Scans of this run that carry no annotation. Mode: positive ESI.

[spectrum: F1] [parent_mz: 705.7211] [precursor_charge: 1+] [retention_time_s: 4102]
#m/z, int
687.914, 100
686.955, 39
689.004, 18
669.990, 11
648.017, 11
645.933, 10
184.086, 10
677.988, 8
550.862, 7
649.841, 6
663.940, 4
660.971, 4
579.684, 4
574.831, 4
630.856, 3
646.999, 3
438.656, 3
645.051, 3

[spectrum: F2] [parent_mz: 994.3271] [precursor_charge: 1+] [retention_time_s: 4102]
#m/z, int
221.084, 100
225.042, 91
239.094, 75
149.045, 60
299.061, 49
281.052, 27
167.055, 24
295.103, 20
369.120, 10
285.008, 8
355.066, 7
640.993, 6
139.084, 5
787.552, 5
172.057, 5
300.137, 5
114.981, 5
105.133, 5
185.071, 5
95.896, 5

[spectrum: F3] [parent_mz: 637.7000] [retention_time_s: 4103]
#m/z, int
619.856, 100
620.778, 12
618.880, 11
581.792, 8
609.930, 5
607.942, 4
591.890, 4
602.879, 4
605.930, 3
590.878, 3

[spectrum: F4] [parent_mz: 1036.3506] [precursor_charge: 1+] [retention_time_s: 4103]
#m/z, int
1019.324, 100
1020.225, 85
979.224, 33
629.727, 32
587.851, 23
698.980, 18
561.797, 18
980.147, 17
533.652, 17
977.168, 16
741.199, 16
926.237, 16
450.519, 15
476.548, 13
925.226, 12
448.703, 12
504.610, 11
698.200, 11
726.871, 11
1009.062, 10
449.693, 10
994.037, 10
896.230, 10
993.324, 9
674.029, 9
963.286, 8
1002.117, 8
978.198, 8
603.795, 8
475.561, 8
960.928, 8
502.536, 8
1021.329, 8
645.798, 8
518.726, 7
478.582, 7

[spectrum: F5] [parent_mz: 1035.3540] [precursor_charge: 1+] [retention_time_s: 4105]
#m/z, int
1035.363, 100
1017.141, 53
1018.288, 30
552.877, 21
613.807, 20
976.302, 18
474.552, 15
947.102, 14
986.062, 14
553.705, 14
482.671, 13
627.635, 12
724.458, 12
977.147, 12
793.997, 12
769.071, 11
586.015, 11
904.100, 10
931.251, 10
978.201, 9
975.134, 9
769.799, 9
1003.214, 8
696.887, 8
862.050, 8
923.192, 8
441.463, 8
651.797, 8
557.838, 8
318.174, 8
475.690, 7
459.771, 7
1001.887, 7
989.417, 6
741.898, 6
518.798, 6

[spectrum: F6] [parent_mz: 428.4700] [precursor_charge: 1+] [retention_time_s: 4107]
#m/z, int
428.474, 100
340.385, 56
358.395, 42
339.382, 35
357.392, 26
338.378, 8
341.395, 6
342.401, 5
356.389, 3
384.447, 3

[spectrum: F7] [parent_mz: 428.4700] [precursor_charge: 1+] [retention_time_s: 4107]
#m/z, int
324.654, 100
359.388, 81
382.653, 36
372.688, 27
308.937, 24
201.184, 23
409.781, 20
343.404, 17
209.209, 14

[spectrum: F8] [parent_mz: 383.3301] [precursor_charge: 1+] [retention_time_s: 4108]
#m/z, int
365.446, 100
157.154, 16
257.302, 9
327.086, 9
163.150, 8
211.257, 6
239.296, 6
199.255, 5
159.170, 4
175.216, 4
107.137, 4

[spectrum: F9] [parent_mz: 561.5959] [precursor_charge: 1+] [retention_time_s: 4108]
#m/z, int
543.767, 100
463.660, 16
477.651, 15
449.658, 14
542.970, 14
421.677, 14
505.775, 14
165.189, 10
491.657, 9
525.692, 8
123.122, 8
151.134, 8
544.714, 6
503.733, 5
529.742, 4
445.713, 3
375.694, 3
501.532, 3
125.062, 3

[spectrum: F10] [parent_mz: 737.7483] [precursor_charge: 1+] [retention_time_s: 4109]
#m/z, int
681.773, 100
719.951, 64
606.948, 18
702.883, 16
719.114, 14
720.911, 13
679.969, 10
702.129, 10
625.772, 6
674.898, 5
677.809, 4
541.694, 4
611.767, 4
481.740, 4
667.767, 3
683.881, 3
682.747, 3
639.891, 3
703.990, 3
480.777, 3
684.872, 3

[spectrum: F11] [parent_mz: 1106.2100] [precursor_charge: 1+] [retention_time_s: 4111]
#m/z, int
553.610, 100
552.607, 50
554.614, 48
296.331, 3

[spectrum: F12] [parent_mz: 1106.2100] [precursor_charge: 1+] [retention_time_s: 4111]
#m/z, int
553.817, 100
552.851, 53
554.801, 53

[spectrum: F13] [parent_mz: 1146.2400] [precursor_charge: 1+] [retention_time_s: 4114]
#m/z, int
594.867, 100
1114.286, 70
552.894, 47
561.730, 32
1128.422, 15
585.794, 14
594.068, 14
559.789, 12
608.990, 12
581.068, 11
1074.239, 10
622.961, 9
558.750, 9
557.644, 8
487.659, 7
568.731, 7
543.825, 6
538.891, 5
541.614, 5
808.109, 5
529.662, 5
1113.422, 5
554.895, 5
906.059, 5
567.771, 5
512.919, 5
613.670, 5
595.799, 4
501.534, 4
463.713, 4
1019.334, 4
881.415, 4
623.701, 4
569.728, 4
1118.222, 4
1137.744, 3

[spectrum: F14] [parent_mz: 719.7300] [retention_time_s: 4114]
#m/z, int
662.820, 100
701.910, 75
663.813, 50
700.945, 38
578.742, 25
702.945, 18
661.838, 14
683.906, 10
659.919, 7
660.929, 6
691.975, 6
184.126, 5
547.863, 4
525.777, 4
684.986, 4
605.900, 3

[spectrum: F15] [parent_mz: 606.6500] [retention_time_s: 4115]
#m/z, int
588.870, 100
587.840, 23
548.837, 12
589.821, 12
547.882, 7
556.924, 7
564.826, 7

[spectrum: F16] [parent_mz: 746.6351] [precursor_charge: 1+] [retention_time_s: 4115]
#m/z, int
184.073, 100

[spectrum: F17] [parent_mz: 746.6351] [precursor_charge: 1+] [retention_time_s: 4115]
#m/z, int
728.994, 100
552.801, 80
605.721, 72
728.020, 31
184.112, 30
690.808, 12
729.886, 11
686.938, 9
686.011, 7
689.088, 7
688.181, 7
550.809, 5
711.033, 5
463.658, 4
606.638, 3
689.868, 3
700.959, 3

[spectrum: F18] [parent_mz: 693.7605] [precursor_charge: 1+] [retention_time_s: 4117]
#m/z, int
675.955, 100
674.943, 43
273.297, 38
676.862, 35
231.209, 20
635.882, 13
592.886, 11
648.011, 8
658.980, 8
657.998, 7
637.820, 6
634.973, 6
576.995, 6
633.266, 6
408.658, 6
409.656, 5
189.189, 5
665.955, 5
662.000, 4
392.874, 4
630.880, 4
370.682, 4
623.729, 4
634.124, 4
591.868, 3
651.894, 3
636.833, 3
645.975, 3
648.996, 3

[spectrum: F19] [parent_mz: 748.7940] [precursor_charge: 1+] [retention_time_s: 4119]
#m/z, int
731.004, 100
690.946, 34
731.947, 22
730.065, 17
554.934, 11
607.759, 11
705.849, 10
184.109, 9
692.831, 6
713.048, 6
688.936, 5
714.027, 4
703.084, 4
553.866, 3
703.981, 3
606.819, 3

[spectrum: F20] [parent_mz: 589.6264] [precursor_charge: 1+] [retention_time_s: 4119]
#m/z, int
571.811, 100
572.814, 19
571.187, 13
505.783, 9
553.815, 9
421.670, 8
533.738, 7
337.280, 6
559.858, 5
491.707, 5
560.807, 5
309.368, 5
531.681, 4
463.541, 4
519.697, 3
547.735, 3
179.137, 3

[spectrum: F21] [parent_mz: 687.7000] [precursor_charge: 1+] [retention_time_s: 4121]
#m/z, int
669.922, 100
627.861, 20
668.951, 18
555.840, 17
629.865, 16
319.343, 14
554.836, 11
651.905, 11
631.822, 9
571.803, 7
561.730, 6
603.838, 6
585.790, 6
505.681, 6
547.776, 6
628.840, 5
613.757, 5
645.901, 5
519.694, 5
670.811, 5
556.850, 5
611.866, 5
533.705, 5
589.892, 5
449.687, 5
463.742, 4
575.765, 4
491.678, 4
655.872, 4
432.264, 4
617.909, 4
421.678, 3
630.843, 3

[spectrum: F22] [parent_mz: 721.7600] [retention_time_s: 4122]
#m/z, int
703.950, 100
702.962, 59
595.503, 28
704.910, 28
662.934, 16
665.828, 12
664.845, 12
184.128, 10
663.873, 10
685.984, 10
686.912, 10
661.849, 10
679.755, 8
469.474, 8
660.965, 6
220.223, 6
637.840, 5
676.931, 5
675.903, 5
651.868, 5
483.693, 5
678.031, 4
217.209, 4
454.678, 4
590.951, 4
609.813, 4
647.863, 3
580.759, 3
596.528, 3
581.701, 3
684.957, 3
366.443, 3
648.892, 3
705.746, 3
649.806, 3

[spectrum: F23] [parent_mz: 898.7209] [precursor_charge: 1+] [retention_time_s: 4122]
#m/z, int
881.086, 100
184.060, 90
880.084, 60
882.074, 12
840.204, 10
713.993, 10
615.813, 10
184.838, 9
838.180, 9
839.124, 9
643.762, 8
862.198, 7
863.186, 7
841.171, 7
841.937, 7
784.120, 6
786.955, 6
644.768, 6
711.897, 6
683.879, 6
630.876, 6
842.998, 5
836.019, 5
822.384, 5
641.731, 5
739.988, 5
854.064, 4
785.006, 4
646.888, 4
550.373, 4
616.870, 4
569.741, 4
631.838, 4
853.120, 3
551.731, 3
713.315, 3

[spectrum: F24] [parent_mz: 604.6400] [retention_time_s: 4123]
#m/z, int
586.821, 100
585.833, 25
546.760, 14
587.855, 14
266.307, 12
506.750, 11
576.817, 9
545.830, 7
548.783, 6
151.120, 6
574.957, 5

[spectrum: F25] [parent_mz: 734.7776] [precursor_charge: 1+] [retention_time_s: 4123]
#m/z, int
184.073, 100
734.767, 20
185.077, 4

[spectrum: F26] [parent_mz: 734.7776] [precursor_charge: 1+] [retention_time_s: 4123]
#m/z, int
716.948, 100
717.906, 70
715.942, 35
184.104, 34
676.926, 16
699.973, 13
677.808, 11
678.838, 9
674.981, 9
706.039, 7
421.655, 7
688.908, 6
689.970, 6
449.706, 5
699.045, 5
673.889, 5
672.015, 5
478.765, 4
675.993, 4
609.627, 4
707.014, 4
422.520, 3

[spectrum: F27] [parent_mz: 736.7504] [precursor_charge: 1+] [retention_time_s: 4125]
#m/z, int
718.992, 100
719.988, 58
673.947, 55
701.942, 37
700.901, 21
480.715, 19
681.002, 15
717.818, 11
678.837, 9
684.030, 8
411.342, 7
596.598, 7
660.863, 7
705.036, 7
681.810, 6
610.677, 5
666.105, 5
609.729, 5
647.011, 5
694.930, 5
452.730, 4
702.967, 4
682.887, 4
674.892, 4
631.854, 4
356.699, 4
421.751, 4
664.045, 4
692.894, 4
690.114, 4
703.945, 4
512.602, 4
638.920, 4
523.721, 4
595.498, 4
477.779, 4

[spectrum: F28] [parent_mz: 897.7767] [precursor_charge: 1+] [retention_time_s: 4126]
#m/z, int
880.116, 100
184.135, 39
879.217, 18
840.135, 18
578.821, 14
837.924, 13
738.924, 12
550.694, 12
710.907, 10
615.750, 9
577.838, 9
881.132, 8
641.858, 8
643.773, 8
862.194, 8
737.922, 7
630.844, 7
549.631, 6
839.108, 6
842.094, 6
752.940, 6
713.032, 6
740.056, 6
767.106, 5
631.844, 5
439.526, 5
852.303, 5
785.030, 5
767.950, 5
522.807, 4
493.729, 4
510.655, 4
598.852, 4
466.524, 4
786.037, 4
465.551, 4

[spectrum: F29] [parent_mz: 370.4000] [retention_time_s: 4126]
#m/z, int
353.413, 100
329.265, 49
195.133, 28
295.100, 24
161.126, 21
328.362, 19
245.283, 16
326.306, 14
207.002, 14
204.229, 13
268.894, 13
272.852, 12
299.792, 11
190.220, 10
246.215, 10
327.323, 10
189.241, 9
311.214, 8
275.105, 7

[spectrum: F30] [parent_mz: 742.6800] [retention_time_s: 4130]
#m/z, int
497.657, 100
496.655, 80
525.691, 80
724.983, 69
524.693, 52
723.980, 48
495.654, 30
553.741, 19
601.722, 15
523.700, 14
552.724, 11
683.853, 11
684.874, 8
440.654, 8
686.964, 7
685.873, 4
707.025, 4
682.809, 4
681.878, 4
414.652, 4
470.676, 4
711.048, 4
726.096, 4
443.707, 3
712.074, 3

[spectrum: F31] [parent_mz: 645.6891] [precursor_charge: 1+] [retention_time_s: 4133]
#m/z, int
627.914, 100
587.823, 17
627.024, 16
561.813, 11
609.922, 11
603.877, 9
519.669, 9
628.913, 8
589.920, 7
477.684, 7
585.894, 6
607.913, 5
613.892, 5
435.712, 5
533.846, 4
571.857, 4
547.821, 4
575.916, 4
505.841, 4
606.969, 4
449.715, 3
543.771, 3
491.770, 3

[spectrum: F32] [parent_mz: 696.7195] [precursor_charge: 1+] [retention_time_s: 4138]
#m/z, int
678.967, 100
579.877, 24
678.089, 19
679.916, 17
578.966, 13
662.047, 12
412.661, 10
440.754, 9
632.037, 9
643.937, 7
645.940, 7
352.708, 6
640.104, 6
636.929, 5
625.918, 5
638.872, 5
640.958, 4
408.731, 4
637.928, 4
565.867, 4
454.719, 4
634.056, 3
394.661, 3
650.989, 3
660.818, 3
589.970, 3
611.844, 3
667.340, 3
468.707, 3

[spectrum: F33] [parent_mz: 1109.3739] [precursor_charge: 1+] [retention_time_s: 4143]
#m/z, int
1091.258, 100
554.807, 95
555.832, 90
548.609, 45
1051.265, 39
553.778, 33
1073.270, 25
549.508, 22
997.236, 21
556.963, 21
716.877, 19
1050.416, 18
1092.182, 17
524.727, 17
522.614, 17
532.664, 16
1011.356, 15
546.857, 15
552.799, 15
659.804, 12
1052.378, 12
576.838, 12
1054.393, 12
990.373, 12
977.551, 12
981.838, 12
710.054, 11
769.174, 11
557.931, 11
1077.188, 11
855.168, 10
494.537, 9
764.054, 9
558.676, 9
965.409, 9
1063.484, 8

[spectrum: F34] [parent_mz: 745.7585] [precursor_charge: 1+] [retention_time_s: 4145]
#m/z, int
727.951, 100
689.857, 80
604.778, 38
727.002, 11
709.989, 11
687.978, 9
685.930, 7
714.042, 5
699.973, 5
728.815, 5
603.859, 4
671.975, 3
703.950, 3
688.887, 3
475.582, 3

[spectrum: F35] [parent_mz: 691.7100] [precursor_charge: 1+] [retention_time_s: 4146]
#m/z, int
673.966, 100
672.974, 42
635.810, 40
550.923, 24
675.031, 14
656.035, 11
578.958, 11
655.031, 7
663.035, 6
439.407, 6
664.014, 6
650.026, 5
633.897, 4
644.994, 4
648.900, 4
631.977, 4
142.160, 4
634.830, 3
577.900, 3
617.999, 3
645.909, 3
229.182, 3

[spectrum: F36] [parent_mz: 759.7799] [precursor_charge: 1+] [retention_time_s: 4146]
#m/z, int
741.998, 100
713.980, 17
703.972, 16
741.099, 12
184.111, 10
723.994, 10
743.005, 10
727.871, 8
702.996, 8
699.957, 7
642.963, 6
701.917, 5
503.400, 5
711.952, 4
730.108, 4
685.949, 4
700.919, 4
505.406, 3
695.927, 3

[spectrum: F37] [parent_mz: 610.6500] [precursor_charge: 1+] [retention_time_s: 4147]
#m/z, int
355.225, 100
591.904, 31
592.915, 29
356.439, 26
593.926, 11
371.401, 7
577.255, 6

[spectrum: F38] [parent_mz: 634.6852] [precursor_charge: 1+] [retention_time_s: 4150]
#m/z, int
616.885, 100
606.884, 45
617.806, 36
536.706, 23
615.874, 12
590.651, 10
598.934, 8

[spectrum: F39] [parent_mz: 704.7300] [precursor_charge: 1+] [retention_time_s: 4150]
#m/z, int
686.987, 100
688.021, 49
668.860, 16
686.058, 9
648.803, 7
646.903, 5
644.924, 5
670.023, 5
588.869, 4
340.704, 3

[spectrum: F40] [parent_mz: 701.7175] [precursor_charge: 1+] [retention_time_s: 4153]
#m/z, int
683.938, 100
665.927, 14
683.140, 14
643.924, 12
645.859, 9
613.953, 7
561.743, 7
519.710, 6
337.380, 6
617.924, 6
533.759, 6
575.835, 6
505.677, 5
309.309, 5
491.672, 5
631.852, 5
655.952, 5
684.924, 5
641.898, 5
627.870, 5
547.804, 5
589.811, 5
281.347, 4
659.928, 4
603.847, 4
625.988, 3

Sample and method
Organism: Homo sapiens
Mass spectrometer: LTQ Orbitrap Velos
This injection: method: lipidomics LC-MS/MS positive mode, HSS T3 column, LTQ Orbitrap Velos; treatment: mock infection; material: primary human airway epithelial cells; time: 12 h
Data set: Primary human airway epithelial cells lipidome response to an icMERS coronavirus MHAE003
